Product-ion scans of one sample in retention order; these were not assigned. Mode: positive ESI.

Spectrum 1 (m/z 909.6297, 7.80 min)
n | Ion m/z | Rel. Int.
--- | --- | ---
1 | 106.0554 | 687
2 | 547.2920 | 562
3 | 594.5469 | 687
4 | 606.6602 | 718
5 | 720.1930 | 749
6 | 748.9874 | 593
7 | 756.8233 | 531
8 | 762.9277 | 781
9 | 844.5168 | 687
10 | 902.1606 | 656
11 | 904.7186 | 812
12 | 905.6596 | 999
13 | 906.7000 | 749
14 | 907.6850 | 749

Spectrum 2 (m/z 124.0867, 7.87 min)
n | Ion m/z | Rel. Int.
--- | --- | ---
1 | 123.0990 | 216
2 | 124.0862 | 999

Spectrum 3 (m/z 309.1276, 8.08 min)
n | Ion m/z | Rel. Int.
--- | --- | ---
1 | 258.8588 | 272
2 | 285.8629 | 124
3 | 285.9034 | 305
4 | 292.1191 | 140
5 | 304.7547 | 132
6 | 307.1512 | 454
7 | 309.1321 | 999

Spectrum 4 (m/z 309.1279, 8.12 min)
n | Ion m/z | Rel. Int.
--- | --- | ---
1 | 95.0483 | 168
2 | 162.9034 | 112
3 | 200.8570 | 107
4 | 218.8694 | 148
5 | 221.1528 | 112
6 | 293.2773 | 153
7 | 307.1824 | 117
8 | 309.1310 | 999

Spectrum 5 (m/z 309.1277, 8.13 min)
n | Ion m/z | Rel. Int.
--- | --- | ---
1 | 154.1282 | 67
2 | 233.0846 | 70
3 | 242.8409 | 102
4 | 254.1637 | 45
5 | 258.8586 | 57
6 | 276.8738 | 48
7 | 290.7896 | 70
8 | 302.9910 | 80
9 | 307.1196 | 64
10 | 309.1294 | 999

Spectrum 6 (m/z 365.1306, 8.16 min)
n | Ion m/z | Rel. Int.
--- | --- | ---
1 | 227.0714 | 653
2 | 265.0546 | 999
3 | 290.0916 | 730
4 | 299.7838 | 230
5 | 363.2337 | 960
6 | 363.2831 | 461

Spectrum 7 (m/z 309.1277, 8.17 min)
n | Ion m/z | Rel. Int.
--- | --- | ---
1 | 107.0919 | 138
2 | 137.0584 | 93
3 | 184.8621 | 60
4 | 230.8713 | 116
5 | 258.8597 | 45
6 | 274.8935 | 52
7 | 304.8565 | 119
8 | 309.1317 | 999

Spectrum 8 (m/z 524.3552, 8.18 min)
n | Ion m/z | Rel. Int.
--- | --- | ---
1 | 159.1423 | 224
2 | 173.1552 | 293
3 | 177.1090 | 210
4 | 190.8972 | 307
5 | 214.1525 | 224
6 | 231.1952 | 224
7 | 254.1806 | 230
8 | 337.1109 | 251
9 | 449.2210 | 230
10 | 474.7600 | 203
11 | 476.3538 | 210
12 | 504.6848 | 189
13 | 522.6029 | 447
14 | 524.3625 | 999

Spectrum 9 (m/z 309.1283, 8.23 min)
n | Ion m/z | Rel. Int.
--- | --- | ---
1 | 109.0916 | 109
2 | 191.0949 | 86
3 | 201.8633 | 173
4 | 236.8795 | 94
5 | 242.8474 | 75
6 | 274.0944 | 109
7 | 289.8467 | 64
8 | 306.2447 | 116
9 | 309.1304 | 999

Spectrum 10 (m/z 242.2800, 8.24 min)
n | Ion m/z | Rel. Int.
--- | --- | ---
1 | 102.0497 | 150
2 | 149.0968 | 126
3 | 156.9872 | 120
4 | 199.1112 | 215
5 | 224.1335 | 84
6 | 242.2831 | 999

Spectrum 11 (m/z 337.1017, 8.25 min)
n | Ion m/z | Rel. Int.
--- | --- | ---
1 | 184.8861 | 97
2 | 239.0515 | 113
3 | 261.1841 | 113
4 | 318.8804 | 86
5 | 334.7160 | 70
6 | 335.2190 | 146
7 | 337.1053 | 999

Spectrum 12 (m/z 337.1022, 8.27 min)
n | Ion m/z | Rel. Int.
--- | --- | ---
1 | 132.9857 | 143
2 | 190.9026 | 90
3 | 248.1617 | 148
4 | 280.8087 | 95
5 | 319.1155 | 111
6 | 335.1902 | 85
7 | 337.1028 | 999

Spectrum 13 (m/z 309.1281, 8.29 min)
n | Ion m/z | Rel. Int.
--- | --- | ---
1 | 90.9752 | 84
2 | 142.1476 | 109
3 | 163.9065 | 84
4 | 218.8672 | 80
5 | 276.8349 | 76
6 | 287.9010 | 98
7 | 291.1982 | 124
8 | 309.1315 | 999

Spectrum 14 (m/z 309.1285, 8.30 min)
n | Ion m/z | Rel. Int.
--- | --- | ---
1 | 95.0833 | 81
2 | 134.0208 | 111
3 | 249.1786 | 67
4 | 281.2654 | 71
5 | 284.8437 | 20
6 | 292.9605 | 67
7 | 309.1307 | 999

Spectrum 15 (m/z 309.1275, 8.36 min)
n | Ion m/z | Rel. Int.
--- | --- | ---
1 | 163.9013 | 999
2 | 183.1383 | 757
3 | 200.8547 | 848
4 | 217.0823 | 666
5 | 220.8928 | 697
6 | 256.8925 | 484
7 | 258.8689 | 454
8 | 275.8515 | 394
9 | 303.8763 | 394

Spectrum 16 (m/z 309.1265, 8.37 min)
n | Ion m/z | Rel. Int.
--- | --- | ---
1 | 153.0916 | 166
2 | 159.9880 | 37
3 | 197.0901 | 197
4 | 203.8542 | 142
5 | 208.8749 | 80
6 | 251.1282 | 117
7 | 264.8721 | 166
8 | 280.8412 | 136
9 | 307.1267 | 179
10 | 309.1305 | 999

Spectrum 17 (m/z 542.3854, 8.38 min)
n | Ion m/z | Rel. Int.
--- | --- | ---
1 | 81.0321 | 619
2 | 101.0956 | 503
3 | 115.1117 | 917
4 | 116.1151 | 297
5 | 117.0906 | 999
6 | 158.9696 | 330
7 | 173.1345 | 297
8 | 173.1521 | 627
9 | 219.1201 | 264
10 | 231.1940 | 371
11 | 233.1806 | 462
12 | 310.2339 | 339
13 | 314.2137 | 339
14 | 536.9953 | 272

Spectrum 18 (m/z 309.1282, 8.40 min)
n | Ion m/z | Rel. Int.
--- | --- | ---
1 | 140.9061 | 121
2 | 272.1233 | 166
3 | 282.0412 | 199
4 | 288.0799 | 105
5 | 309.1326 | 999

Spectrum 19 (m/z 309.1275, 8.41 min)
n | Ion m/z | Rel. Int.
--- | --- | ---
1 | 115.0724 | 93
2 | 117.0871 | 133
3 | 139.1127 | 129
4 | 162.9107 | 157
5 | 258.8589 | 141
6 | 268.2994 | 56
7 | 309.1308 | 999

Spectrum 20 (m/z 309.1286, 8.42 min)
n | Ion m/z | Rel. Int.
--- | --- | ---
1 | 140.9010 | 149
2 | 191.0670 | 115
3 | 217.8511 | 126
4 | 248.8766 | 57
5 | 252.8857 | 69
6 | 258.8617 | 98
7 | 268.2892 | 138
8 | 272.8786 | 178
9 | 309.1286 | 999

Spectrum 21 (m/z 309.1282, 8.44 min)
n | Ion m/z | Rel. Int.
--- | --- | ---
1 | 140.9057 | 49
2 | 162.1362 | 78
3 | 162.9105 | 78
4 | 233.1910 | 42
5 | 258.8618 | 72
6 | 307.1544 | 62
7 | 309.1298 | 999

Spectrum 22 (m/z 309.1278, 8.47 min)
n | Ion m/z | Rel. Int.
--- | --- | ---
1 | 90.9768 | 160
2 | 148.1328 | 179
3 | 184.8802 | 135
4 | 262.8662 | 102
5 | 302.9319 | 122
6 | 309.1317 | 999

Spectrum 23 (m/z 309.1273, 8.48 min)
n | Ion m/z | Rel. Int.
--- | --- | ---
1 | 117.0740 | 182
2 | 199.0265 | 91
3 | 239.1432 | 83
4 | 253.1644 | 91
5 | 309.1301 | 999

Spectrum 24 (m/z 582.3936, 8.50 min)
n | Ion m/z | Rel. Int.
--- | --- | ---
1 | 115.1116 | 999
2 | 117.0912 | 526
3 | 125.1314 | 508
4 | 157.1245 | 473
5 | 159.1391 | 491
6 | 216.1295 | 508
7 | 252.1868 | 683
8 | 286.7999 | 543
9 | 347.2811 | 473
10 | 546.4120 | 473
11 | 559.3640 | 543
12 | 564.4150 | 508
13 | 571.9389 | 631
14 | 579.9202 | 473

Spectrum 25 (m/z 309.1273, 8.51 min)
n | Ion m/z | Rel. Int.
--- | --- | ---
1 | 107.9673 | 150
2 | 175.1319 | 145
3 | 242.8538 | 84
4 | 258.8464 | 131
5 | 267.8856 | 127
6 | 289.0033 | 94
7 | 309.1309 | 999

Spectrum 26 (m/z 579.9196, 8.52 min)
n | Ion m/z | Rel. Int.
--- | --- | ---
1 | 101.0918 | 319
2 | 115.1124 | 999
3 | 117.0921 | 361
4 | 173.1505 | 361
5 | 175.1316 | 285
6 | 215.1653 | 336
7 | 231.1984 | 336
8 | 243.1781 | 546
9 | 370.2611 | 285
10 | 501.3511 | 302
11 | 556.4425 | 327
12 | 571.4077 | 378
13 | 571.9167 | 294
14 | 579.9183 | 596

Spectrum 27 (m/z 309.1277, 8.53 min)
n | Ion m/z | Rel. Int.
--- | --- | ---
1 | 107.9650 | 83
2 | 129.8418 | 24
3 | 165.0528 | 107
4 | 243.8755 | 83
5 | 251.9874 | 122
6 | 289.1823 | 91
7 | 294.2434 | 87
8 | 309.1319 | 999

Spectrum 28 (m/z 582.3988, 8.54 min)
n | Ion m/z | Rel. Int.
--- | --- | ---
1 | 87.0465 | 63
2 | 115.1121 | 186
3 | 116.1177 | 145
4 | 117.0862 | 75
5 | 173.1526 | 97
6 | 174.1736 | 61
7 | 243.1825 | 66
8 | 248.8329 | 72
9 | 279.0520 | 59
10 | 313.2048 | 61
11 | 337.0952 | 70
12 | 390.2511 | 68
13 | 512.3985 | 79
14 | 582.4016 | 999

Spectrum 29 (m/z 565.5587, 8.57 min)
n | Ion m/z | Rel. Int.
--- | --- | ---
1 | 162.9082 | 333
2 | 281.2966 | 426
3 | 282.2315 | 222
4 | 282.2802 | 435
5 | 283.2831 | 185
6 | 310.2947 | 351
7 | 310.3164 | 324
8 | 312.3137 | 204
9 | 327.3333 | 324
10 | 343.7755 | 185
11 | 400.7344 | 185
12 | 485.3802 | 185
13 | 563.3652 | 222
14 | 565.5639 | 999

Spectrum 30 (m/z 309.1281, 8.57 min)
n | Ion m/z | Rel. Int.
--- | --- | ---
1 | 189.1315 | 81
2 | 193.0572 | 81
3 | 290.9870 | 113
4 | 292.2555 | 85
5 | 309.1315 | 999

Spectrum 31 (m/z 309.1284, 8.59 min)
n | Ion m/z | Rel. Int.
--- | --- | ---
1 | 140.9580 | 44
2 | 178.9421 | 27
3 | 193.1680 | 102
4 | 249.9118 | 75
5 | 269.2725 | 75
6 | 290.8240 | 141
7 | 309.1304 | 999

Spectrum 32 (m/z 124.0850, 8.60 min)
n | Ion m/z | Rel. Int.
--- | --- | ---
1 | 83.0542 | 132
2 | 124.0875 | 999

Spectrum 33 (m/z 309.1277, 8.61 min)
n | Ion m/z | Rel. Int.
--- | --- | ---
1 | 117.0916 | 137
2 | 162.9059 | 81
3 | 209.1142 | 67
4 | 250.1135 | 81
5 | 293.2473 | 91
6 | 307.1204 | 84
7 | 309.1312 | 999

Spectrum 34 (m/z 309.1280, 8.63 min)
n | Ion m/z | Rel. Int.
--- | --- | ---
1 | 80.9640 | 87
2 | 275.1736 | 66
3 | 278.8660 | 80
4 | 307.1794 | 66
5 | 309.1306 | 999

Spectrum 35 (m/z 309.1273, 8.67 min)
n | Ion m/z | Rel. Int.
--- | --- | ---
1 | 139.1501 | 108
2 | 251.2070 | 92
3 | 302.8835 | 111
4 | 309.1293 | 999

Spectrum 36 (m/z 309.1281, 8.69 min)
n | Ion m/z | Rel. Int.
--- | --- | ---
1 | 99.0464 | 137
2 | 209.1227 | 212
3 | 236.8794 | 262
4 | 239.1314 | 162
5 | 242.8551 | 162
6 | 273.1851 | 150
7 | 280.8482 | 125
8 | 293.2095 | 94
9 | 307.1375 | 181
10 | 309.1313 | 999

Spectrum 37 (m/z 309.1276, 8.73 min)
n | Ion m/z | Rel. Int.
--- | --- | ---
1 | 187.1513 | 71
2 | 250.1953 | 61
3 | 257.8956 | 84
4 | 307.1586 | 91
5 | 307.2145 | 107
6 | 309.1311 | 999

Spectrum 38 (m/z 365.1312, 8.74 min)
n | Ion m/z | Rel. Int.
--- | --- | ---
1 | 86.9201 | 45
2 | 162.9054 | 235
3 | 173.1604 | 235
4 | 197.1151 | 182
5 | 242.8470 | 91
6 | 363.2527 | 212
7 | 365.1301 | 999

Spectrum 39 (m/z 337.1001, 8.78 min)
n | Ion m/z | Rel. Int.
--- | --- | ---
1 | 206.8996 | 110
2 | 228.8870 | 37
3 | 241.0694 | 141
4 | 263.1671 | 159
5 | 271.0564 | 172
6 | 294.3155 | 129
7 | 335.3063 | 178
8 | 337.1046 | 999

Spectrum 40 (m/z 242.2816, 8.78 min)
n | Ion m/z | Rel. Int.
--- | --- | ---
1 | 210.9930 | 209
2 | 242.2832 | 999

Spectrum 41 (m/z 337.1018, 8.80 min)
n | Ion m/z | Rel. Int.
--- | --- | ---
1 | 100.0757 | 121
2 | 137.0557 | 142
3 | 138.9084 | 79
4 | 210.9091 | 84
5 | 218.9168 | 92
6 | 253.0319 | 75
7 | 319.1790 | 67
8 | 335.0765 | 59
9 | 335.1877 | 109
10 | 335.2187 | 96
11 | 337.1052 | 999

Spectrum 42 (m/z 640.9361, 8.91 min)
n | Ion m/z | Rel. Int.
--- | --- | ---
1 | 81.0338 | 999
2 | 115.1086 | 901
3 | 117.0901 | 853
4 | 166.1033 | 731
5 | 173.1526 | 658
6 | 175.1341 | 804
7 | 193.0846 | 658
8 | 214.1721 | 999
9 | 232.1825 | 682
10 | 233.1728 | 877
11 | 270.1944 | 682
12 | 272.2014 | 804
13 | 371.2446 | 950
14 | 638.4731 | 853

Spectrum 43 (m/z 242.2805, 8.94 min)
n | Ion m/z | Rel. Int.
--- | --- | ---
1 | 201.9677 | 93
2 | 203.0673 | 29
3 | 242.2811 | 999

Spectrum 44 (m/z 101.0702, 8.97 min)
n | Ion m/z | Rel. Int.
--- | --- | ---
1 | 100.5084 | 189
2 | 101.0696 | 999
3 | 101.0902 | 128

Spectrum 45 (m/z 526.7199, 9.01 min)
n | Ion m/z | Rel. Int.
--- | --- | ---
1 | 133.0865 | 231
2 | 190.8747 | 213
3 | 190.9006 | 999
4 | 191.9026 | 287
5 | 209.9154 | 176
6 | 231.1946 | 222
7 | 297.2850 | 231
8 | 320.9425 | 166
9 | 335.8243 | 240
10 | 396.9879 | 157
11 | 509.4864 | 222
12 | 523.5302 | 204
13 | 524.3324 | 222
14 | 524.8296 | 166

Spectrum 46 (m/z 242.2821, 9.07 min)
n | Ion m/z | Rel. Int.
--- | --- | ---
1 | 226.1473 | 161
2 | 242.2813 | 999

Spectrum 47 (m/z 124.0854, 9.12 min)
n | Ion m/z | Rel. Int.
--- | --- | ---
1 | 83.0578 | 60
2 | 124.0867 | 999

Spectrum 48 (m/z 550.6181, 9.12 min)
n | Ion m/z | Rel. Int.
--- | --- | ---
1 | 107.9673 | 666
2 | 117.0894 | 777
3 | 117.9594 | 721
4 | 123.0595 | 721
5 | 157.0273 | 860
6 | 217.0823 | 832
7 | 265.2487 | 693
8 | 298.3450 | 999
9 | 337.3225 | 832
10 | 380.2843 | 832
11 | 395.1928 | 888
12 | 536.5468 | 721
13 | 537.5106 | 777
14 | 539.4938 | 749

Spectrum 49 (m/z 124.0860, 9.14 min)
n | Ion m/z | Rel. Int.
--- | --- | ---
1 | 123.0918 | 103
2 | 123.9602 | 27
3 | 124.0422 | 61
4 | 124.0872 | 999

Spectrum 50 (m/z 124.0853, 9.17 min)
n | Ion m/z | Rel. Int.
--- | --- | ---
1 | 123.0940 | 376
2 | 124.0364 | 97
3 | 124.0856 | 999

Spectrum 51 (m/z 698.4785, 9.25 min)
n | Ion m/z | Rel. Int.
--- | --- | ---
1 | 117.0934 | 101
2 | 173.1532 | 151
3 | 190.8963 | 110
4 | 214.1590 | 117
5 | 244.1778 | 129
6 | 301.2250 | 101
7 | 505.3422 | 126
8 | 573.9139 | 110
9 | 619.4021 | 183
10 | 659.4723 | 132
11 | 694.7330 | 104
12 | 695.7248 | 113
13 | 696.0082 | 148
14 | 698.4854 | 999

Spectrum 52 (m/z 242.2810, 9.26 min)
n | Ion m/z | Rel. Int.
--- | --- | ---
1 | 241.1027 | 391
2 | 241.1994 | 226
3 | 241.2335 | 130
4 | 242.1096 | 278
5 | 242.1437 | 200
6 | 242.2522 | 165
7 | 242.2851 | 999

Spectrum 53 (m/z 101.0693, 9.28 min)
n | Ion m/z | Rel. Int.
--- | --- | ---
1 | 100.1116 | 258
2 | 101.0022 | 181
3 | 101.0698 | 999

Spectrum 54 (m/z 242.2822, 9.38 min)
n | Ion m/z | Rel. Int.
--- | --- | ---
1 | 241.1168 | 171
2 | 241.1224 | 233
3 | 242.1084 | 192
4 | 242.2830 | 999

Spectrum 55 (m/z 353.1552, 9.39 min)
n | Ion m/z | Rel. Int.
--- | --- | ---
1 | 129.0465 | 238
2 | 183.8906 | 174
3 | 195.1239 | 229
4 | 226.9475 | 211
5 | 235.1292 | 101
6 | 308.8531 | 220
7 | 351.2196 | 477
8 | 353.1546 | 999

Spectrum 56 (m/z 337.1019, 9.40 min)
n | Ion m/z | Rel. Int.
--- | --- | ---
1 | 135.0025 | 75
2 | 232.0432 | 72
3 | 242.8473 | 59
4 | 290.1416 | 62
5 | 317.1718 | 88
6 | 335.1815 | 264
7 | 337.1050 | 999

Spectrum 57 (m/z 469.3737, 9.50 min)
n | Ion m/z | Rel. Int.
--- | --- | ---
1 | 82.9466 | 246
2 | 117.0887 | 192
3 | 175.9514 | 169
4 | 177.1050 | 215
5 | 184.8903 | 115
6 | 245.1137 | 207
7 | 276.8693 | 169
8 | 284.7784 | 146
9 | 287.1931 | 215
10 | 304.1173 | 200
11 | 306.8148 | 207
12 | 352.7972 | 115
13 | 373.3121 | 123
14 | 469.3761 | 999

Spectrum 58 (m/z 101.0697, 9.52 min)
n | Ion m/z | Rel. Int.
--- | --- | ---
1 | 89.0027 | 145
2 | 101.0716 | 999

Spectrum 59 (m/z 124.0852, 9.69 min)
n | Ion m/z | Rel. Int.
--- | --- | ---
1 | 123.0910 | 261
2 | 124.0433 | 178
3 | 124.0879 | 999

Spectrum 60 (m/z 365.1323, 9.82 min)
n | Ion m/z | Rel. Int.
--- | --- | ---
1 | 80.9480 | 122
2 | 82.9418 | 142
3 | 158.9650 | 149
4 | 191.0540 | 128
5 | 200.2372 | 40
6 | 206.8886 | 101
7 | 208.8957 | 149
8 | 298.8672 | 142
9 | 306.9951 | 115
10 | 363.1842 | 95
11 | 363.2487 | 108
12 | 365.1360 | 999

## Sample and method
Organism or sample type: Homo sapiens
Mass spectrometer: maXis
Run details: time: Week 4; material: skin swab, upper back; clinical group: healthy; method: reverse phase C18, positive ESI, Maxis Impact II
Study: Lululemon clothes study
Keywords: clothes, beauty
